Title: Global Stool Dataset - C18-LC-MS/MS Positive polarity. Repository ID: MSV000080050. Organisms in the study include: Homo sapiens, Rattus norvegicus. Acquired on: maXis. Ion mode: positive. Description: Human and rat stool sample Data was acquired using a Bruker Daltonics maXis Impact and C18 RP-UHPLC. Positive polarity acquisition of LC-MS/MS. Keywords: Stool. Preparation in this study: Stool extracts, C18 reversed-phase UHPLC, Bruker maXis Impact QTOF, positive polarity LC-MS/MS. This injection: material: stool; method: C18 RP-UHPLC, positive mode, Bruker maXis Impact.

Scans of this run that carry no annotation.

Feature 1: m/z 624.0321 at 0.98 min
331.953 | 3
393.970 | 3
413.976 | 2
415.971 | 2
455.987 | 3
475.995 | 4
477.989 | 7
540.005 | 14
541.007 | 2
558.015 | 5
622.029 | 100
624.034 | 3

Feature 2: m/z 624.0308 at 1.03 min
331.952 | 2
393.969 | 3
413.978 | 4
415.970 | 3
455.986 | 3
475.994 | 3
477.988 | 6
540.005 | 14
558.015 | 3
622.030 | 100
624.035 | 4

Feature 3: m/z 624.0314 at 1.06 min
393.971 | 3
413.978 | 3
415.973 | 2
455.988 | 3
477.987 | 6
540.003 | 14
558.014 | 5
622.029 | 100
624.033 | 3

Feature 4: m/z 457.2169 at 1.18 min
97.026 | 15
129.099 | 15
130.029 | 13
136.062 | 13
136.077 | 34
164.108 | 18
212.081 | 12
222.125 | 15
230.139 | 100
231.140 | 14
231.180 | 13
260.094 | 14
337.202 | 15
339.217 | 16
345.159 | 18
355.183 | 15
359.254 | 15
373.175 | 45
374.177 | 24
403.180 | 14
421.197 | 17
439.210 | 15

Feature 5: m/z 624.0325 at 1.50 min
331.954 | 3
393.969 | 4
415.969 | 3
455.987 | 3
475.989 | 4
477.990 | 6
540.005 | 13
558.016 | 6
622.028 | 100
624.033 | 3

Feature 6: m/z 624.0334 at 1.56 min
331.952 | 2
393.969 | 4
413.975 | 2
415.973 | 2
455.985 | 3
475.990 | 3
477.988 | 7
540.005 | 13
541.007 | 2
558.015 | 5
622.029 | 100
624.033 | 3

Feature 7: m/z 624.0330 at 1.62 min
393.970 | 3
415.972 | 2
455.988 | 3
475.993 | 4
477.989 | 6
540.005 | 12
541.009 | 2
558.015 | 4
622.029 | 100
624.030 | 2

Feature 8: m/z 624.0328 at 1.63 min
331.954 | 3
393.969 | 4
413.976 | 4
415.973 | 2
455.984 | 4
475.994 | 3
477.989 | 7
540.006 | 15
541.009 | 2
558.015 | 5
622.030 | 100
624.033 | 3

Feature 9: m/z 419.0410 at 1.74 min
123.043 | 52
124.050 | 16
129.103 | 16
147.043 | 29
148.053 | 21
201.117 | 17
207.113 | 15
211.005 | 20
218.974 | 17
220.984 | 15
235.976 | 21
236.984 | 100
239.025 | 19
246.977 | 17
254.995 | 51
255.997 | 36
257.035 | 22
322.138 | 16
341.005 | 26
359.009 | 16
383.019 | 18
384.027 | 17

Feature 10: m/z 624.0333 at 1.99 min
331.951 | 2
393.971 | 5
413.977 | 3
415.971 | 2
455.985 | 3
475.992 | 4
477.989 | 6
540.006 | 14
558.015 | 5
622.029 | 100
624.030 | 3

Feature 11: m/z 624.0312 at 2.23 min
289.944 | 2
331.955 | 3
393.969 | 5
415.971 | 3
455.985 | 3
475.990 | 4
477.987 | 6
540.006 | 14
558.016 | 4
622.029 | 100
624.032 | 3

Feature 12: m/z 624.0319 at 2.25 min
331.951 | 2
393.969 | 4
413.978 | 2
415.970 | 3
455.986 | 4
475.992 | 5
477.989 | 8
540.005 | 16
558.015 | 6
622.029 | 100
624.034 | 3

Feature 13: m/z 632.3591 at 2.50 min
112.080 | 14
124.085 | 12
159.104 | 13
217.119 | 15
220.088 | 13
239.151 | 25
253.016 | 13
259.179 | 12
260.105 | 12
280.117 | 15
286.148 | 13
319.107 | 13
329.156 | 13
330.108 | 22
436.200 | 15
495.307 | 14
499.294 | 12
512.318 | 20
596.344 | 21
597.349 | 16
614.343 | 16
632.359 | 100

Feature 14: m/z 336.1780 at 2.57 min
96.078 | 15
110.070 | 31
114.102 | 28
129.102 | 16
131.130 | 23
136.070 | 15
146.098 | 13
147.043 | 13
157.106 | 100
171.039 | 15
173.058 | 13
175.036 | 25
178.076 | 16
207.063 | 27
219.080 | 13
231.065 | 53
234.096 | 15
263.070 | 24
282.087 | 13
286.069 | 41
318.052 | 16
323.093 | 20

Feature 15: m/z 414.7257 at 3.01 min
110.069 | 26
116.072 | 20
120.082 | 25
125.075 | 19
128.068 | 19
129.102 | 30
136.076 | 29
138.090 | 21
143.116 | 29
147.113 | 24
158.092 | 23
172.091 | 25
183.149 | 57
201.122 | 100
205.014 | 21
208.111 | 21
226.087 | 22
229.113 | 20
260.191 | 20
317.145 | 20
341.150 | 21
357.247 | 32

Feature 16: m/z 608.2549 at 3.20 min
110.069 | 8
129.105 | 13
140.075 | 12
158.094 | 9
195.075 | 10
205.058 | 11
205.098 | 15
213.089 | 8
223.068 | 23
225.083 | 16
235.068 | 19
242.151 | 10
243.101 | 12
253.081 | 13
293.102 | 9
302.149 | 100
303.151 | 20
309.126 | 10
437.174 | 10
506.206 | 10
524.211 | 19
536.209 | 9

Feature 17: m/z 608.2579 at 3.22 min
129.103 | 16
136.073 | 14
141.065 | 11
148.056 | 10
175.051 | 12
196.080 | 12
205.097 | 16
215.139 | 11
223.070 | 35
225.088 | 12
243.096 | 11
244.094 | 11
253.081 | 15
274.127 | 12
302.148 | 100
303.154 | 25
404.188 | 11
437.187 | 11
467.197 | 12
478.210 | 11
524.219 | 29
536.212 | 14

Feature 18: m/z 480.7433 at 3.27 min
110.071 | 45
129.100 | 70
130.064 | 35
132.082 | 39
157.106 | 26
159.086 | 24
162.066 | 29
167.086 | 25
170.057 | 35
175.118 | 28
182.082 | 28
182.121 | 24
187.089 | 50
199.113 | 30
215.139 | 100
229.150 | 26
233.136 | 26
235.142 | 41
241.087 | 38
258.125 | 32
286.127 | 25
333.179 | 33

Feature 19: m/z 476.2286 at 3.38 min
107.046 | 3
110.071 | 5
115.048 | 3
120.079 | 4
129.102 | 5
145.029 | 5
147.109 | 4
173.129 | 6
175.120 | 3
177.053 | 11
178.056 | 3
212.125 | 4
215.140 | 3
221.080 | 100
222.083 | 14
235.144 | 3
237.162 | 3
238.992 | 3
304.158 | 4
334.129 | 4
406.233 | 4
417.153 | 5

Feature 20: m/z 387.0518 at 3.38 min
102.050 | 9
107.050 | 19
120.079 | 11
121.064 | 34
136.075 | 15
149.058 | 19
176.996 | 14
205.012 | 20
218.994 | 9
219.063 | 11
220.989 | 100
221.991 | 14
222.993 | 16
230.984 | 26
234.967 | 12
237.006 | 14
239.000 | 73
241.000 | 14
242.109 | 10
314.159 | 12
351.026 | 46
387.049 | 9

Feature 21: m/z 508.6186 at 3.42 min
107.049 | 24
110.070 | 60
120.079 | 30
126.054 | 60
129.101 | 65
136.077 | 23
138.052 | 88
144.070 | 26
157.133 | 26
185.129 | 33
186.073 | 29
186.125 | 47
194.116 | 27
204.087 | 53
212.127 | 30
221.078 | 100
230.137 | 26
237.128 | 28
256.086 | 27
332.155 | 27
336.166 | 23
391.218 | 24

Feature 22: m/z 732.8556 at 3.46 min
130.066 | 17
159.092 | 100
159.111 | 92
175.119 | 39
176.122 | 18
187.082 | 17
187.106 | 58
244.131 | 24
245.109 | 17
246.156 | 16
260.139 | 58
270.138 | 18
273.113 | 19
276.163 | 23
288.151 | 29
304.114 | 15
347.200 | 62
359.217 | 15
456.227 | 20
504.303 | 15
631.345 | 20
688.368 | 20

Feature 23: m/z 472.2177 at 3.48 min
110.070 | 18
120.080 | 30
129.101 | 38
136.075 | 33
141.103 | 19
143.081 | 34
148.005 | 21
153.102 | 59
157.137 | 20
170.041 | 19
171.076 | 76
172.080 | 17
175.117 | 17
181.099 | 21
188.068 | 35
205.094 | 24
217.104 | 16
221.078 | 21
268.125 | 22
302.150 | 100
310.207 | 17
385.188 | 28

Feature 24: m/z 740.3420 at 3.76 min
141.019 | 20
164.070 | 26
177.050 | 20
182.077 | 21
259.139 | 20
341.153 | 26
388.130 | 27
425.084 | 19
425.279 | 27
427.262 | 19
457.253 | 30
528.277 | 27
533.232 | 19
546.298 | 65
547.301 | 25
613.287 | 21
618.310 | 26
619.323 | 65
620.312 | 36
621.334 | 19
657.235 | 23
740.341 | 100

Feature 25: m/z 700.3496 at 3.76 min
182.081 | 14
187.142 | 10
200.138 | 13
201.122 | 28
209.092 | 14
217.128 | 9
229.117 | 20
229.154 | 100
230.158 | 15
244.093 | 12
265.155 | 9
286.141 | 12
300.152 | 13
341.142 | 13
343.163 | 24
359.116 | 15
417.148 | 10
444.213 | 18
445.216 | 15
472.203 | 20
473.206 | 15
700.354 | 10

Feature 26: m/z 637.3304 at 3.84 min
101.068 | 12
120.082 | 9
126.057 | 12
136.075 | 9
187.111 | 10
195.084 | 10
198.090 | 9
211.140 | 11
213.126 | 15
228.124 | 11
237.114 | 9
337.180 | 10
397.281 | 27
415.289 | 11
443.289 | 47
444.298 | 11
508.252 | 15
509.249 | 11
522.262 | 13
591.328 | 20
592.332 | 11
637.332 | 100

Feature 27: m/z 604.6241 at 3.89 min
129.100 | 27
136.074 | 21
141.102 | 13
172.071 | 17
180.100 | 11
183.148 | 14
201.122 | 100
202.124 | 11
211.143 | 11
213.041 | 16
215.137 | 13
227.100 | 15
229.118 | 12
235.108 | 13
244.090 | 11
256.123 | 13
263.111 | 11
313.147 | 12
319.132 | 11
351.085 | 14
550.273 | 13
565.763 | 13

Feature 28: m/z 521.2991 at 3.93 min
120.082 | 41
129.101 | 84
136.078 | 23
159.075 | 20
173.127 | 32
177.105 | 22
180.101 | 21
187.108 | 89
199.184 | 20
200.141 | 27
201.123 | 100
202.122 | 24
212.122 | 22
214.116 | 34
217.089 | 23
228.132 | 32
229.117 | 30
229.155 | 22
230.138 | 23
261.124 | 20
312.158 | 28
411.220 | 20

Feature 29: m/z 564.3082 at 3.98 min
110.072 | 42
120.081 | 100
129.102 | 44
136.074 | 48
157.134 | 33
177.099 | 44
180.097 | 34
183.113 | 33
217.117 | 71
218.125 | 34
219.147 | 56
226.116 | 33
239.110 | 31
247.150 | 68
255.146 | 45
295.061 | 35
309.132 | 32
379.081 | 41
391.079 | 44
409.093 | 37
443.287 | 43
475.260 | 45

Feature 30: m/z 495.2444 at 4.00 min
102.053 | 18
120.082 | 25
121.064 | 26
127.086 | 22
129.101 | 22
136.075 | 22
166.083 | 31
171.075 | 28
173.127 | 16
175.111 | 18
180.100 | 20
189.085 | 100
199.073 | 16
201.125 | 29
209.095 | 16
215.136 | 16
217.083 | 47
229.153 | 60
238.103 | 17
279.121 | 17
279.168 | 42
342.110 | 17

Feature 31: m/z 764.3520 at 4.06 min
184.069 | 23
187.105 | 17
187.145 | 28
200.137 | 25
202.076 | 22
215.144 | 17
230.075 | 91
265.151 | 30
273.118 | 22
301.112 | 100
311.137 | 30
333.155 | 19
375.201 | 18
398.205 | 31
440.178 | 17
529.243 | 17
545.201 | 18
552.294 | 25
562.225 | 18
675.305 | 25
721.362 | 36
722.353 | 18

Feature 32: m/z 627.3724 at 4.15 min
110.070 | 38
120.081 | 46
129.101 | 51
136.077 | 39
138.054 | 32
155.078 | 31
173.093 | 43
185.164 | 100
186.118 | 46
201.085 | 31
213.160 | 92
215.138 | 54
223.105 | 47
240.138 | 33
243.134 | 52
244.140 | 32
342.210 | 60
401.237 | 43
413.246 | 33
441.281 | 31
623.356 | 32
624.033 | 60

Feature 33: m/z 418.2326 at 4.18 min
110.072 | 5
115.054 | 5
120.082 | 5
136.072 | 6
137.061 | 5
166.084 | 9
193.098 | 10
215.135 | 4
231.138 | 4
257.125 | 8
275.139 | 6
276.144 | 5
277.066 | 5
278.073 | 7
293.147 | 27
294.156 | 100
294.220 | 8
295.072 | 7
295.159 | 24
296.165 | 6
315.114 | 4
418.233 | 25

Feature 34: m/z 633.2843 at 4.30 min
110.069 | 39
136.077 | 33
159.089 | 72
166.085 | 31
183.111 | 34
186.122 | 31
187.142 | 53
188.154 | 34
201.123 | 100
202.128 | 48
211.103 | 37
213.086 | 45
215.141 | 63
226.116 | 35
228.124 | 36
229.117 | 41
287.103 | 29
293.079 | 32
294.140 | 35
312.157 | 59
320.119 | 35
361.195 | 31

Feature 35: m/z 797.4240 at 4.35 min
110.058 | 29
136.077 | 24
147.077 | 29
159.077 | 27
201.121 | 26
212.121 | 32
215.132 | 28
248.152 | 27
252.129 | 23
304.176 | 26
329.191 | 29
330.169 | 26
339.161 | 100
340.160 | 34
341.183 | 22
350.236 | 28
423.264 | 26
440.218 | 28
452.254 | 67
457.240 | 24
465.207 | 23
522.274 | 24

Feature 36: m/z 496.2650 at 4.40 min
110.071 | 48
120.084 | 17
129.099 | 25
136.076 | 100
137.063 | 19
137.079 | 40
159.111 | 39
166.062 | 18
173.129 | 24
175.116 | 20
180.103 | 31
194.121 | 16
223.153 | 24
229.133 | 17
244.092 | 18
249.154 | 18
261.125 | 20
269.160 | 28
270.165 | 18
273.134 | 26
301.130 | 41
414.207 | 23

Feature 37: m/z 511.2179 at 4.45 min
120.080 | 10
136.077 | 7
180.101 | 10
215.134 | 6
231.064 | 56
232.069 | 9
271.050 | 6
274.070 | 8
286.070 | 100
287.071 | 16
321.076 | 10
327.132 | 16
328.117 | 62
329.121 | 17
353.100 | 21
370.139 | 10
381.093 | 7
452.169 | 24
453.171 | 10
469.201 | 6
496.193 | 9
511.217 | 94

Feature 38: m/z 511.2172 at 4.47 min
110.070 | 6
120.079 | 12
136.075 | 10
231.065 | 52
232.068 | 7
274.073 | 7
283.105 | 7
286.070 | 100
287.074 | 12
321.075 | 15
326.110 | 7
327.133 | 17
328.117 | 50
329.123 | 14
337.185 | 6
353.100 | 13
359.102 | 8
370.138 | 13
452.168 | 23
453.170 | 7
496.189 | 7
511.218 | 74

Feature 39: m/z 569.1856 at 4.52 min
107.048 | 100
120.083 | 24
129.102 | 31
136.078 | 24
247.058 | 34
289.068 | 23
301.071 | 30
331.077 | 26
341.098 | 23
353.101 | 57
365.100 | 32
383.111 | 49
384.112 | 23
395.111 | 60
396.112 | 27
401.123 | 42
407.112 | 38
419.112 | 60
431.131 | 33
449.122 | 40
467.133 | 23
497.141 | 24

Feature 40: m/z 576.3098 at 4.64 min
120.080 | 28
129.101 | 26
130.063 | 15
136.075 | 66
157.135 | 20
158.099 | 27
167.119 | 18
177.057 | 21
180.098 | 18
194.113 | 16
215.141 | 17
229.111 | 21
233.126 | 100
234.130 | 16
261.120 | 35
261.156 | 17
262.126 | 23
271.161 | 16
295.166 | 30
343.119 | 16
392.217 | 30
393.220 | 17

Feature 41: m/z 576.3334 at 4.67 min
110.069 | 23
120.077 | 31
127.087 | 23
129.103 | 37
136.075 | 37
159.083 | 22
180.101 | 26
182.079 | 30
187.074 | 26
223.112 | 24
229.158 | 22
230.134 | 24
232.139 | 23
233.127 | 100
257.065 | 23
261.120 | 55
301.156 | 23
303.176 | 24
392.215 | 47
393.217 | 36
394.228 | 26
431.182 | 23

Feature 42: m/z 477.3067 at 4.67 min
120.080 | 100
129.100 | 23
130.088 | 20
159.088 | 34
166.083 | 29
180.101 | 35
185.164 | 40
219.147 | 23
225.096 | 18
229.157 | 20
233.126 | 20
233.165 | 29
247.141 | 27
261.159 | 18
265.154 | 35
279.139 | 18
281.163 | 19
298.110 | 31
313.165 | 19
323.081 | 20
371.094 | 20
469.214 | 21

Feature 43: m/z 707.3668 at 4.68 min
102.055 | 45
110.071 | 100
129.103 | 38
132.101 | 47
167.119 | 46
195.112 | 61
197.128 | 41
207.063 | 36
241.079 | 53
243.133 | 90
247.143 | 47
259.094 | 50
282.145 | 36
314.131 | 36
361.186 | 60
480.242 | 49
490.224 | 42
508.239 | 53
563.274 | 77
563.777 | 77
619.815 | 37
676.361 | 39

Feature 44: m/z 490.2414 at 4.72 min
129.103 | 2
137.058 | 11
173.092 | 2
175.036 | 5
180.101 | 3
207.065 | 3
251.090 | 100
252.093 | 14
431.165 | 4
490.243 | 4

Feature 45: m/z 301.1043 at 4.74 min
110.071 | 25
112.085 | 19
121.062 | 21
129.059 | 17
130.066 | 24
144.130 | 16
148.069 | 20
149.122 | 16
158.023 | 17
162.053 | 22
167.087 | 17
180.013 | 16
180.100 | 22
186.092 | 20
187.117 | 16
216.031 | 22
218.169 | 17
220.132 | 16
239.165 | 16
249.169 | 17
256.096 | 34
301.107 | 100

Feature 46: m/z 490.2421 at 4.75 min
110.072 | 4
120.079 | 15
121.085 | 4
124.076 | 5
129.101 | 5
137.059 | 9
152.108 | 4
160.122 | 3
163.072 | 4
173.123 | 4
180.099 | 4
189.102 | 3
198.087 | 5
199.180 | 5
201.123 | 6
207.066 | 8
244.092 | 4
251.091 | 100
251.132 | 4
252.095 | 16
253.094 | 4
303.165 | 3

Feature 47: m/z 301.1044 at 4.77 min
110.040 | 44
124.076 | 56
135.087 | 46
137.056 | 39
144.082 | 49
146.055 | 54
153.018 | 80
164.057 | 38
169.078 | 86
175.072 | 53
180.100 | 100
181.100 | 52
188.070 | 56
199.084 | 48
200.074 | 39
211.088 | 52
213.102 | 40
243.138 | 54
255.112 | 45
256.102 | 58
261.103 | 48
301.104 | 85

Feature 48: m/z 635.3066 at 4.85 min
343.165 | 100
344.167 | 22
345.168 | 4
466.228 | 3
467.240 | 6
510.223 | 7
511.229 | 5
635.308 | 18

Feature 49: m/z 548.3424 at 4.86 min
119.049 | 10
120.082 | 59
121.080 | 13
130.065 | 10
136.074 | 10
145.026 | 9
157.133 | 41
166.088 | 13
180.100 | 20
185.128 | 100
185.167 | 9
186.130 | 14
213.091 | 11
214.103 | 10
219.149 | 32
220.156 | 10
247.143 | 18
265.155 | 37
284.196 | 28
364.229 | 11
480.235 | 10
545.345 | 10

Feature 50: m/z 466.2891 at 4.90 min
109.101 | 3
110.071 | 28
111.074 | 4
121.088 | 4
129.100 | 3
156.077 | 17
180.103 | 5
212.125 | 3
225.138 | 3
271.145 | 6
272.147 | 4
275.197 | 4
284.152 | 4
285.158 | 20
286.162 | 5
343.165 | 22
344.172 | 100
344.255 | 4
345.176 | 17
420.283 | 17
421.282 | 6
466.290 | 53

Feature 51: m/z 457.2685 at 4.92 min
120.081 | 21
130.084 | 23
136.063 | 20
162.090 | 18
172.075 | 22
180.102 | 54
183.153 | 26
192.107 | 20
213.125 | 24
223.155 | 23
229.096 | 18
251.157 | 20
266.087 | 24
268.171 | 36
285.098 | 20
296.143 | 24
318.092 | 21
328.190 | 33
341.088 | 19
411.265 | 30
414.259 | 20
457.270 | 100

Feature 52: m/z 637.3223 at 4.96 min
167.091 | 5
180.101 | 7
199.179 | 7
227.172 | 6
245.115 | 5
271.144 | 5
321.119 | 4
326.246 | 7
343.165 | 65
344.172 | 100
345.176 | 23
346.177 | 4
440.177 | 4
469.254 | 17
470.264 | 4
497.215 | 5
510.223 | 8
511.227 | 5
512.237 | 16
513.236 | 5
635.309 | 5
637.320 | 25

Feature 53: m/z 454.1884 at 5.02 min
120.079 | 17
123.043 | 23
129.102 | 21
175.113 | 17
177.057 | 17
180.101 | 48
191.071 | 23
195.066 | 95
196.067 | 22
217.092 | 32
219.066 | 38
233.081 | 25
241.082 | 21
247.097 | 21
259.096 | 46
261.112 | 17
273.113 | 27
275.132 | 24
297.149 | 23
315.160 | 86
316.160 | 26
333.166 | 100

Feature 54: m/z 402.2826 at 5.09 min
107.089 | 19
109.097 | 14
141.100 | 12
152.110 | 14
157.046 | 13
161.055 | 16
177.164 | 13
180.102 | 21
188.067 | 12
205.159 | 15
211.087 | 13
213.157 | 14
228.157 | 13
233.159 | 12
288.145 | 12
297.146 | 15
303.175 | 17
305.148 | 14
331.167 | 19
343.160 | 12
355.152 | 12
402.282 | 100

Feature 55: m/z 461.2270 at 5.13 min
120.079 | 16
129.102 | 20
130.063 | 17
130.086 | 22
132.079 | 18
136.070 | 19
143.052 | 17
143.119 | 15
150.056 | 19
159.090 | 24
166.085 | 28
170.061 | 18
173.101 | 21
180.101 | 35
193.103 | 21
197.123 | 18
201.054 | 100
202.057 | 28
227.183 | 16
288.147 | 17
301.127 | 18
312.133 | 20

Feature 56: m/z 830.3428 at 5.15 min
159.088 | 4
162.093 | 4
166.083 | 5
177.058 | 3
180.102 | 100
181.103 | 22
197.129 | 4
200.140 | 3
245.073 | 4
299.139 | 8
300.142 | 5
301.152 | 5
303.170 | 74
304.171 | 11
364.176 | 4
403.096 | 12
404.094 | 9
528.181 | 20
528.275 | 4
529.176 | 5
585.272 | 7
828.481 | 4

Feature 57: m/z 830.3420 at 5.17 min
120.081 | 3
124.075 | 5
127.038 | 3
128.073 | 4
180.102 | 100
181.103 | 11
182.107 | 3
238.121 | 3
299.141 | 9
300.147 | 4
303.170 | 94
304.173 | 22
391.098 | 6
403.097 | 14
404.103 | 5
405.089 | 4
411.655 | 4
441.176 | 4
528.177 | 18
529.183 | 6
585.265 | 7
587.293 | 4

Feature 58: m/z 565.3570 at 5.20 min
110.071 | 24
129.100 | 7
166.086 | 9
180.101 | 35
207.117 | 7
229.145 | 7
233.078 | 7
235.118 | 26
269.136 | 7
278.251 | 7
336.186 | 8
407.291 | 7
422.298 | 100
423.303 | 29
424.305 | 7
450.296 | 9
468.302 | 11
547.350 | 40
548.345 | 24
549.355 | 8
563.361 | 10
565.357 | 55

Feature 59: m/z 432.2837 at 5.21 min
120.084 | 19
164.071 | 14
166.086 | 18
175.113 | 18
177.052 | 15
180.100 | 100
181.106 | 41
194.114 | 16
211.148 | 15
229.059 | 21
229.134 | 15
256.099 | 14
256.137 | 18
275.201 | 20
277.211 | 20
292.115 | 14
294.184 | 15
302.140 | 18
304.118 | 14
306.233 | 14
330.263 | 16
344.167 | 14

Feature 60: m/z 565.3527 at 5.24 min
110.069 | 20
120.079 | 18
129.099 | 20
130.067 | 12
150.057 | 12
156.073 | 12
180.101 | 46
217.094 | 11
229.117 | 11
235.118 | 20
315.164 | 14
316.188 | 12
382.191 | 11
422.298 | 100
422.363 | 13
423.304 | 15
438.132 | 12
468.305 | 17
526.168 | 23
547.348 | 44
563.341 | 22
565.353 | 36

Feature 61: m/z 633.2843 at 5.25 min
130.085 | 12
136.073 | 14
159.094 | 15
180.097 | 21
345.143 | 15
356.203 | 12
406.214 | 12
436.179 | 19
446.182 | 13
450.198 | 41
451.193 | 13
465.219 | 65
466.225 | 16
491.187 | 15
508.202 | 91
509.206 | 100
510.216 | 45
511.219 | 15
551.331 | 13
576.377 | 14
630.344 | 14
633.284 | 44

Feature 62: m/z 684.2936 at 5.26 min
120.076 | 6
136.073 | 5
145.026 | 5
147.042 | 6
157.128 | 5
167.066 | 8
177.053 | 13
178.125 | 6
179.070 | 6
180.100 | 9
187.104 | 6
221.077 | 100
222.081 | 16
301.152 | 5
333.062 | 7
343.159 | 6
345.053 | 12
526.194 | 6
622.022 | 7
625.218 | 20
626.223 | 9
684.292 | 11

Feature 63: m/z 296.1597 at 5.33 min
96.079 | 8
110.058 | 25
124.075 | 34
125.082 | 15
126.089 | 7
136.074 | 29
164.069 | 35
180.099 | 18
211.121 | 54
212.127 | 22
224.128 | 12
225.136 | 33
226.141 | 13
239.151 | 8
269.126 | 18
270.133 | 28
271.139 | 25
272.146 | 11
283.139 | 22
284.147 | 7
285.156 | 100
286.160 | 24
